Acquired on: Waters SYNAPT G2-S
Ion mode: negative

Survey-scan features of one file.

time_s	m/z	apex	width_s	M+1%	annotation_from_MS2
378	201.113	3.4e4	17	-
378	505.264	2.3e4	24	-
378	385.167	2.2e4	16	22
378	179.108	1.2e4	16	-
378	223.096	9.0e3	20	-
378	527.284	8.5e3	41	32
378	447.221	6.2e3	29	28
378	548.305	4.5e3	25	25
378	271.120	4.3e3	41	-
378	221.081	4.0e3	20	-
378	245.079	2.1e3	32	-
383	541.264	5.8e5	17	-
383	213.113	3.1e5	13	-
383	433.207	2.0e5	13	18	C20H33O10-
383	525.268	4.4e4	17	29
383	235.095	4.2e4	17	-
383	327.144	3.3e4	20	16
383	455.188	2.9e4	13	22
383	195.103	9.9e3	17	-
383	483.259	9.4e3	24	-
383	267.123	3.4e3	29	-
383	287.150	3.1e3	17	-
383	361.149	3.0e3	41	-
383	459.151	2.2e3	20	-
387	539.248	8.0e5	17	26
387	387.165	1.9e5	17	17
387	479.227	8.9e4	12	25
387	273.170	2.2e4	20	13
387	455.152	7.6e3	13	-
387	169.123	6.4e3	12	-
387	295.165	4.6e3	20	-
387	547.213	4.0e3	29	36
387	281.139	3.7e3	20	-
387	503.248	3.1e3	34	-
387	535.310	3.0e3	22	-
387	405.175	2.8e3	25	-
387	213.150	2.5e3	78	-
392	352.085	3.5e5	13	14	C16H18NO6S-
392	272.128	1.6e5	13	15
392	481.242	1.5e5	17	24
392	341.123	3.3e4	24	-
392	464.300	2.9e4	25	-
392	165.092	1.0e4	29	10
392	511.289	6.7e3	20	-
392	257.139	6.5e3	12	-
392	549.229	5.8e3	32	39
392	409.110	5.8e3	24	-
392	283.165	4.0e3	12	-
392	377.217	3.4e3	29	-
392	359.170	2.6e3	17	-
392	427.160	2.5e3	32	-
392	295.153	2.3e3	17	-
395	343.139	1.4e5	17	15
395	175.025	3.7e4	20	7
395	113.025	2.9e4	25	4
395	167.108	2.6e4	17	11
395	477.211	1.5e4	20	-
395	193.090	1.2e4	25	-
395	183.103	8.1e3	20	9
395	290.142	6.6e3	16	-
395	417.175	4.9e3	20	-
395	314.142	4.7e3	20	-
395	403.196	4.1e3	29	30
395	523.217	3.5e3	24	-
395	311.149	2.8e3	24	-
395	162.023	2.6e3	29	-
395	265.144	2.6e3	20	-
395	369.173	2.4e3	32	-
395	533.294	2.2e3	29	29
395	255.160	2.2e3	49	-
400	429.212	5.3e4	12	19
400	389.180	4.8e4	16	17
400	523.253	4.7e4	20	-
400	411.201	3.5e4	16	22
400	411.126	2.0e4	20	18
400	509.274	1.9e4	20	-
400	429.175	1.5e4	16	-
400	709.265	1.5e4	20	-
400	505.264	1.3e4	20	-
400	350.163	1.2e4	20	-
400	529.264	1.1e4	16	25
400	413.180	8.7e3	32	25
400	253.181	6.0e3	17	-
400	640.331	4.3e3	20	-
400	673.305	3.6e3	16	-
400	443.063	3.2e3	20	-
400	387.238	3.1e3	25	-
400	497.200	3.1e3	16	-
400	313.165	2.8e3	20	-
400	479.189	2.6e3	16	-
400	551.247	2.5e3	29	-
400	507.266	2.2e3	34	-
400	375.166	2.2e3	12	-
400	288.619	2.1e3	20	-
404	329.160	2.7e5	17	14	C16H25O7-
404	415.196	3.8e4	20	20
404	215.129	1.8e4	17	-
404	366.101	1.7e4	16	-
404	511.253	1.4e4	17	27
404	643.368	1.1e4	12	-
404	583.310	9.7e3	20	-
404	397.147	9.0e3	17	-
404	507.222	5.5e3	17	29
404	181.123	5.0e3	17	-
404	509.237	4.8e3	29	31
404	237.112	4.2e3	20	-
404	527.247	4.0e3	24	-
404	425.180	3.7e3	49	25
404	405.211	3.6e3	37	-
404	231.051	2.9e3	20	-
404	671.288	2.4e3	12	-
404	401.180	2.2e3	53	-
407	305.160	2.5e4	25	-
407	319.139	2.1e4	24	-
407	300.127	8.5e3	16	-
407	437.178	6.6e3	16	-
407	526.246	6.5e3	29	-
407	232.059	5.8e3	25	25
407	532.311	5.0e3	29	-
407	391.233	3.0e3	16	22
407	443.190	3.0e3	29	-
407	393.174	2.4e3	29	-
407	387.201	2.4e3	34	-
412	435.222	7.2e4	20	-
412	481.206	3.8e4	17	25
412	294.134	3.7e4	24	-
412	427.196	2.8e4	17	24
412	271.154	2.4e4	17	-
412	225.113	2.1e4	24	-
412	457.204	1.1e4	17	25
412	441.174	9.0e3	12	-
412	413.216	8.3e3	20	-
412	459.222	7.9e3	24	28
412	269.139	7.5e3	20	-
412	293.137	5.5e3	12	-
412	249.111	3.4e3	20	-
412	267.159	3.0e3	20	-
412	519.315	2.6e3	17	-
412	515.284	2.5e3	41	-
416	509.273	4.0e4	17	29
416	331.175	3.1e4	12	-
416	407.278	2.8e4	20	-
416	565.299	2.8e4	17	-
416	227.128	1.7e4	17	-
416	367.139	9.5e3	17	-
416	297.181	5.3e3	22	-
416	193.123	5.2e3	36	-
416	419.191	5.0e3	13	-
416	251.164	2.8e3	25	-
421	429.174	6.2e4	17	-
421	461.237	4.4e4	17	22
421	567.314	3.6e4	17	36
421	238.077	1.7e4	20	21
421	511.215	1.2e4	12	-
421	583.309	9.5e3	12	-
421	641.351	8.0e3	29	-
421	253.144	7.9e3	17	-
421	483.218	6.7e3	22	25
421	467.262	5.5e3	29	-
421	302.142	4.5e3	17	-
421	497.273	4.4e3	17	-
421	531.218	3.7e3	25	-
421	431.227	3.2e3	29	33
421	239.128	2.7e3	25	-
421	495.221	2.7e3	32	-
421	446.289	2.1e3	17	-
424	511.289	3.8e4	20	29
424	627.372	2.6e4	17	34
424	245.066	7.5e3	25	26
424	229.144	6.6e3	15	-
424	251.128	5.1e3	17	-
424	441.210	4.7e3	29	22
424	226.144	3.7e3	17	-
424	513.267	2.6e3	37	-
424	239.076	2.3e3	20	-
429	417.212	1.3e5	15	20
429	528.262	1.2e5	20	29	C26H42NO8S-
429	345.155	6.6e4	12	-
429	267.123	4.1e4	15	-
429	391.196	2.4e4	15	17
429	193.035	2.1e4	15	6
429	550.243	1.7e4	20	25
429	439.194	1.2e4	20	24
429	169.123	9.7e3	15	-
429	487.253	9.6e3	15	24
429	419.225	9.1e3	15	-
429	625.357	7.8e3	25	-
429	367.158	5.2e3	15	23
429	241.144	3.0e3	29	-
433	465.248	7.9e5	12	23
433	413.217	4.8e4	17	22
433	533.235	4.3e4	15	28
433	455.227	2.8e4	17	25
433	369.155	1.8e4	12	17
433	389.180	1.6e4	12	-
433	493.243	1.3e4	20	-
433	437.142	4.3e3	12	-
433	477.209	4.2e3	25	-
433	225.061	3.7e3	29	19
433	311.168	3.6e3	37	24
433	457.167	2.6e3	12	-
433	495.257	2.6e3	37	22
433	351.163	2.6e3	29	18
436	224.062	2.7e4	29	25
436	607.346	7.2e3	15	38
436	477.258	2.9e3	20	-
436	195.139	2.2e3	15	-
441	369.173	7.2e5	17	18
441	437.160	2.5e4	13	-
441	472.244	1.6e4	20	-
441	443.227	1.0e4	17	28
441	445.206	2.7e3	12	-
444	511.252	1.4e4	17	31
444	446.289	1.4e4	20	-
444	183.139	7.4e3	17	-
444	499.289	7.3e3	17	27
444	567.315	7.0e3	17	-
444	347.206	3.6e3	17	-
444	255.160	2.7e3	25	-
444	315.180	2.7e3	28	-
444	333.191	2.1e3	28	-
449	489.269	6.1e4	12	-
449	419.227	9.6e3	12	25
449	359.170	4.8e3	23	-
449	445.243	3.7e3	32	-
449	611.377	3.1e3	13	-
449	493.279	2.6e3	23	-
453	395.206	3.7e4	16	23
453	243.160	1.2e4	13	-
453	477.260	5.6e3	16	-
453	471.258	4.8e3	28	31
453	463.193	4.3e3	16	-
453	265.144	3.3e3	16	-
453	347.170	2.6e3	25	-
453	269.175	2.4e3	16	-
457	491.284	1.8e4	20	-
457	227.128	5.7e3	23	-
461	513.268	6.5e3	12	-
461	288.618	3.5e3	40	33
461	361.222	3.3e3	16	16
464	421.225	1.1e4	20	25
469	267.123	2.1e5	33	-	C14H19O5-
469	373.185	2.9e3	20	-
477	397.222	1.1e4	16	27
489	325.183	3.0e4	28	19	C18H29O3S-
489	293.178	8.8e3	20	18	C14H29O4S-
492	447.237	5.5e3	20	-
492	265.147	2.1e3	124	26
505	315.253	2.9e3	16	-
505	343.248	2.4e3	20	-
509	449.253	4.2e4	13	-
545	250.144	1.1e4	28	-
553	299.258	2.2e4	13	19
553	367.245	2.3e3	13	-
561	311.200	2.6e4	25	-	C21H27O2-
569	271.228	3.0e3	32	-
576	116.928	1.7e4	81	-
581	327.125	2.0e4	17	-
581	299.258	2.7e3	17	-
581	117.929	2.2e3	48	-
589	353.142	2.8e3	16	-
598	274.884	2.2e3	68	-
605	100.934	6.1e3	171	-
609	339.198	9.0e3	72	21
613	355.156	1.0e5	16	26
621	144.923	3.3e3	104	-
649	409.309	4.5e3	16	-
654	383.188	2.9e3	15	16
661	265.147	1.5e4	28	17
669	297.152	4.5e3	44	21	C16H25O3S-
797	311.167	2.1e4	28	20	C17H27O3S-
797	416.881	3.4e3	20	-
797	568.829	3.0e3	20	-
797	348.894	2.4e3	61	-
797	720.776	2.2e3	20	14
800	112.986	3.5e4	20	-
800	180.973	1.2e4	25	-
800	264.933	4.7e3	20	-
800	772.789	4.2e3	17	20
800	636.815	3.4e3	17	-
800	788.764	2.9e3	17	-
800	309.173	2.2e3	20	-
809	190.928	2.4e3	24	-
809	187.941	2.3e3	12	-
813	200.881	2.4e3	13	-
813	238.077	2.2e3	20	23
817	116.929	3.7e4	13	12
817	224.062	3.5e3	20	26
833	145.931	1.0e4	44	-
833	352.852	4.7e3	31	9
833	235.925	4.4e3	48	10
833	101.941	3.8e3	40	-
833	151.923	3.5e3	48	-
833	420.839	3.1e3	35	14
837	356.829	2.1e3	48	17
